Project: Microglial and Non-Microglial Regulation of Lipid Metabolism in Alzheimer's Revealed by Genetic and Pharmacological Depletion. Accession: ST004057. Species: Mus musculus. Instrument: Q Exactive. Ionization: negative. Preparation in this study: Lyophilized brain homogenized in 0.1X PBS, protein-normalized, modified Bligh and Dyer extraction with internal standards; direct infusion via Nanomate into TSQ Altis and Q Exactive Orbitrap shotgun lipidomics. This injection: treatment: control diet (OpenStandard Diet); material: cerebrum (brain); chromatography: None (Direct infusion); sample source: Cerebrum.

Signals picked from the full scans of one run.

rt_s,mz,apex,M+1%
143,597.958,2.6e4,-
143,810.437,2.1e4,-
143,711.902,3.5e4,-
143,796.510,3.0e4,-
143,722.450,2.9e4,-
143,625.447,2.7e4,-
143,784.986,2.6e4,-
143,713.492,2.1e4,-
143,568.410,2.0e4,-
144,974.829,2.5e4,-
145,726.499,3.5e4,-
145,601.446,1.9e4,-
145,607.438,3.8e4,-
145,568.265,1.7e4,-
146,702.963,3.9e4,-
146,828.897,3.8e4,-
146,966.109,3.1e4,-
146,861.892,2.9e4,-
146,568.967,2.8e4,-
146,738.944,2.4e4,-
146,887.608,2.3e4,-
146,555.439,2.0e4,-
147,814.559,5.6e4,-
147,812.538,4.9e4,-
147,606.887,3.6e4,-
147,701.439,3.5e4,-
147,806.544,3.2e4,-
147,556.947,2.9e4,-
147,720.953,2.5e4,-
147,994.882,2.4e4,-
147,684.413,2.3e4,-
147,838.539,1.9e4,-
147,944.541,1.8e4,-
147,631.401,1.8e4,-
147,739.001,4.5e4,-
147,811.895,4.4e4,-
149,733.934,2.6e4,-
149,770.950,8.0e4,-
149,724.483,5.9e4,-
149,957.921,5.0e4,-
